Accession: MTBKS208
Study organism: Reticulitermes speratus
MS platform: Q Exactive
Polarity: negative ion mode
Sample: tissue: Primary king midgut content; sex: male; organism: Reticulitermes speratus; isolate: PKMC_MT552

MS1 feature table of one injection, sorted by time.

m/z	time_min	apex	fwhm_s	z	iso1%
275.9061	6.79	1.8e4	25	-	-
416.8788	6.79	1.5e4	35	-	-
476.8474	6.82	4.3e4	59	-	-
467.8185	6.82	4.1e4	58	-	-
502.7607	6.82	3.8e4	36	-	-
330.8068	6.82	3.8e4	27	-	-
388.8414	6.82	3.8e4	93	-	-
408.8425	6.82	3.0e4	21	-	-
422.8377	6.82	3.0e4	25	-	-
586.8177	6.82	2.7e4	29	-	-
552.7754	6.82	2.7e4	31	-	-
511.8171	6.82	2.6e4	12	-	-
385.8449	6.82	2.6e4	27	-	-
538.7459	6.82	2.4e4	36	-	-
337.9525	6.82	1.8e4	17	-	-
225.9597	6.82	1.6e4	33	-	-
273.8817	6.86	2.2e4	12	-	-
537.8183	6.86	2.1e4	21	-	-
281.9502	6.86	1.9e4	16	-	-
295.9157	6.86	1.8e4	39	-	-
255.9564	6.86	1.7e4	14	-	-
270.8711	6.86	1.7e4	69	-	-
511.7916	6.90	3.5e4	18	-	-
520.7763	6.90	3.4e4	97	-	-
356.8798	6.90	2.1e4	14	-	-
242.1760	6.90	1.9e4	76	-	-
463.8160	6.90	1.9e4	81	-	-
468.8336	6.90	1.8e4	37	-	-
351.8682	6.90	1.6e4	23	-	-
299.8822	6.90	1.5e4	31	-	-
529.8014	6.93	3.6e4	53	-	-
620.7641	6.93	3.2e4	62	-	-
402.8520	6.93	2.2e4	31	-	-
599.7162	6.93	2.0e4	12	-	-
339.8278	6.93	1.7e4	19	-	-
462.8043	6.96	4.1e4	60	-	-
470.8120	6.96	4.0e4	15	-	-
490.8069	6.96	3.7e4	68	-	-
280.9674	6.96	3.0e4	46	-	-
389.8754	6.96	2.7e4	43	-	-
391.8175	6.96	2.1e4	63	-	-
359.9735	6.96	2.0e4	21	-	-
296.9479	6.96	1.9e4	17	-	-
256.9207	6.96	1.8e4	24	-	-
348.8917	7.00	2.7e4	39	-	-
439.8881	7.00	2.2e4	12	-	-
459.8367	7.00	2.1e4	13	-	-
347.8928	7.00	1.9e4	23	-	-
316.8748	7.00	1.8e4	32	-	-
290.0101	7.00	1.8e4	28	-	-
396.9089	7.04	1.8e4	13	-	-
265.8507	7.04	1.6e4	27	-	-
458.8619	7.08	2.5e4	26	-	-
492.8040	7.08	2.2e4	15	-	-
412.8820	7.10	2.7e4	96	-	-
350.8578	7.10	2.7e4	50	-	-
421.7965	7.10	2.2e4	43	-	-
379.1373	7.10	2.2e4	41	-	-
298.9639	7.10	1.8e4	49	-	-
511.8173	7.14	2.3e4	68	-	-
384.8612	7.14	1.9e4	146	-	-
430.8503	7.14	1.9e4	43	-	-
410.8118	7.14	1.8e4	20	-	-
464.8219	7.17	4.3e4	57	-	-
537.7469	7.17	2.4e4	40	-	-
651.7316	7.17	2.0e4	21	-	-
394.8408	7.17	1.9e4	11	-	-
475.8491	7.17	1.7e4	20	-	-
446.9879	7.21	3.5e4	14	-	-
398.8372	7.21	3.2e4	14	-	-
500.7829	7.21	2.5e4	15	-	-
291.8837	7.21	2.5e4	62	-	-
522.7758	7.21	2.0e4	18	-	-
263.8660	7.21	1.8e4	30	-	-
430.9215	7.21	1.7e4	14	-	-
505.8254	7.21	1.7e4	14	-	-
612.7484	7.24	4.1e4	23	-	-
533.8061	7.24	3.7e4	86	-	-
556.7191	7.24	3.3e4	11	-	-
459.8041	7.24	2.8e4	23	-	-
300.9620	7.24	2.5e4	110	-	-
279.9052	7.24	2.5e4	37	-	-
472.7597	7.24	2.5e4	18	-	-
252.9966	7.24	2.3e4	143	-	-
599.7179	7.24	2.2e4	19	-	-
256.9369	7.24	2.2e4	60	-	-
428.8095	7.24	2.2e4	40	-	-
525.8079	7.24	1.7e4	14	-	-
459.8364	7.27	2.4e4	73	-	-
315.0501	7.27	2.0e4	61	-	-
488.7856	7.27	1.6e4	18	-	-
371.1470	7.27	1.5e4	14	-	-
280.9674	7.30	2.6e4	21	-	-
346.9244	7.30	1.7e4	17	-	-
348.9840	7.30	1.5e4	27	-	-
521.8446	7.34	2.3e4	11	-	-
342.1175	7.34	2.2e4	21	-	-
404.8668	7.34	1.7e4	12	-	-
404.9182	7.37	2.8e4	77	-	-
449.8452	7.37	2.6e4	50	-	-
